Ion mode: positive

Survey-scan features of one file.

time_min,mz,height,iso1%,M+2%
2.41,1038.838,4.3e4,-,-
2.41,1036.822,4.2e4,-,-
2.41,1002.579,4.2e4,-,-
2.41,1048.902,4.1e4,-,-
2.41,1019.208,3.6e4,-,-
2.41,1032.990,2.4e4,-,-
2.41,1005.566,2.3e4,-,-
2.41,1022.536,1.8e4,-,-
2.41,1030.973,1.7e4,-,-
2.43,1005.850,7.7e4,-,-
2.43,1000.844,5.7e4,-,-
2.43,1015.696,5.3e4,-,-
2.43,1048.817,5.2e4,-,-
2.43,1006.677,4.6e4,-,-
2.43,1046.805,4.1e4,-,-
2.43,1027.879,2.3e4,-,-
2.43,1022.608,2.1e4,77,-
2.43,1028.959,2.1e4,-,-
2.43,1034.598,2.0e4,-,-
2.43,1008.692,1.9e4,-,-
2.43,1044.572,1.6e4,-,-
2.43,1007.160,1.4e4,-,-
2.44,1040.832,6.1e4,-,-
2.44,1016.227,5.4e4,-,-
2.44,1003.562,4.8e4,-,-
2.44,1019.723,3.9e4,-,-
2.44,1007.596,3.4e4,-,-
2.44,1018.938,3.1e4,-,-
2.44,1007.537,2.5e4,-,-
2.44,1030.681,2.2e4,-,-
2.45,1013.746,1.7e5,100,-
2.45,1041.852,1.1e5,-,-
2.45,1024.823,5.1e4,-,-
2.45,1018.568,4.1e4,-,-
2.45,1007.842,4.0e4,-,-
2.45,1028.850,2.8e4,-,-
2.45,1008.146,2.5e4,-,-
2.45,1017.634,2.5e4,-,-
2.45,1047.720,2.1e4,-,-
2.46,1039.845,9.3e4,-,-
2.46,1017.756,8.3e4,-,-
2.46,1019.765,5.3e4,-,-
2.46,1028.777,4.5e4,-,-
2.46,1010.601,3.7e4,-,-
2.46,1019.711,3.1e4,-,-
2.46,1035.183,2.7e4,-,-
2.47,1039.755,9.5e4,-,-
2.47,1042.766,8.7e4,-,-
2.47,1023.758,8.3e4,-,-
2.47,1027.704,7.4e4,-,-
2.47,1004.566,5.3e4,-,-
2.47,1020.734,4.6e4,-,-
2.47,1030.581,3.1e4,-,-
2.47,1018.505,2.1e4,-,-
2.48,1032.597,9.1e4,57,-
2.48,1011.745,8.5e4,-,-
2.48,1024.713,4.3e4,-,-
2.48,1028.195,1.9e4,-,-
2.48,1006.947,1.4e4,-,-
2.50,1031.724,9.6e4,-,-
2.50,1040.818,7.0e4,-,-
2.50,1031.590,6.6e4,-,-
2.50,1009.599,5.7e4,-,-
2.50,1043.687,4.0e4,-,-
2.50,1033.884,3.7e4,70,-
2.50,1029.776,3.7e4,-,-
2.50,1022.820,3.6e4,-,-
2.51,1003.664,7.0e4,-,-
2.51,1024.574,3.0e4,-,-
2.51,1020.665,2.0e4,-,-
2.52,1001.861,9.8e4,31,-
2.52,1022.883,8.1e4,-,-
2.52,1002.828,7.9e4,-,-
2.52,1031.841,5.0e4,-,-
2.52,1017.231,4.7e4,-,-
2.52,1026.544,4.7e4,-,-
2.52,1020.773,4.1e4,-,-
2.52,1029.715,3.6e4,-,-
2.52,1044.274,3.3e4,-,-
2.56,1050.787,3.0e4,-,-
2.56,1097.351,2.9e4,-,-
2.56,1058.695,1.8e4,-,-
2.56,1052.310,1.2e4,-,-
2.57,1074.705,2.3e4,-,-
2.57,1070.337,1.6e4,-,-
2.57,1062.590,1.5e4,-,-
2.57,1082.865,1.4e4,-,-
2.57,1065.314,1.4e4,-,-
2.57,1066.930,1.4e4,-,-
2.58,1082.760,3.2e4,-,-
2.58,1079.859,2.2e4,-,-
2.58,1089.338,1.8e4,-,-
2.58,1092.332,1.7e4,-,-
2.58,1068.340,1.3e4,-,-
2.58,1059.290,1.2e4,-,-
2.59,1087.578,2.3e4,-,-
2.59,1092.908,1.2e4,-,-
2.60,1061.660,1.6e4,-,-
2.62,1077.924,2.4e4,-,-
2.62,1057.570,1.8e4,-,-
2.62,1097.628,1.6e4,-,-
2.62,1098.856,1.6e4,-,-
2.62,1075.579,1.5e4,-,-
2.62,1098.743,1.3e4,-,-
2.62,1079.330,1.3e4,-,-
2.63,1090.339,2.8e4,-,-
2.63,1073.951,2.1e4,-,-
2.63,1084.732,2.0e4,-,-
2.63,1067.754,1.6e4,-,-
2.63,1076.304,1.5e4,-,-
2.64,1050.722,2.5e4,-,-
2.64,1053.814,2.4e4,-,-
2.64,1076.855,2.2e4,-,-
2.64,1051.908,2.2e4,-,-
2.64,1080.506,1.6e4,-,-
2.64,1065.523,1.6e4,-,-
2.65,1095.935,3.6e4,-,-
2.65,1077.828,3.5e4,-,-
2.65,1095.785,2.9e4,56,-
2.65,1059.523,1.4e4,-,-
2.66,1083.768,3.6e4,-,-
2.66,1052.615,2.3e4,-,-
2.66,1076.226,2.1e4,-,-
2.66,1064.306,1.9e4,-,-
2.68,1078.759,4.4e4,-,-
2.68,1073.787,3.6e4,-,-
2.68,1097.862,2.6e4,-,-
2.68,1084.893,2.5e4,-,-
2.68,1057.689,2.2e4,-,-
2.69,1094.343,2.6e4,-,-
2.69,1078.661,1.6e4,-,-
2.69,1093.724,1.5e4,-,-
2.69,1062.903,1.4e4,-,-
2.69,1078.229,1.3e4,-,-
2.72,1143.610,1.4e4,-,-
2.75,1127.359,6.0e4,-,-
2.76,1147.375,5.3e4,-,-
2.77,1110.361,3.4e4,-,-
2.79,1138.959,2.0e4,-,-
2.79,1119.772,2.0e4,-,-
2.79,1114.536,1.4e4,-,-
2.79,1118.735,1.3e4,-,-
2.81,1127.370,5.3e4,-,-
2.81,1109.323,3.8e4,-,-
2.83,1139.370,8.1e4,-,-
2.83,1133.548,1.4e4,-,-
2.84,1125.801,2.6e4,-,-
2.85,1123.799,3.6e4,-,-
2.85,1101.910,2.0e4,-,-
2.85,1143.991,1.9e4,-,-
2.85,1111.281,1.4e4,-,-
2.90,1176.300,6.2e4,-,-
2.93,1186.435,4.4e4,-,-
2.93,1174.109,1.8e4,-,-
2.94,1164.027,2.4e4,-,-
2.94,1177.660,1.8e4,-,-
2.97,1189.309,4.0e4,-,-
2.97,1158.652,1.6e4,-,-
2.99,1199.454,6.3e4,-,-
2.99,1161.923,5.3e4,-,-
3.00,1180.032,2.3e4,-,-
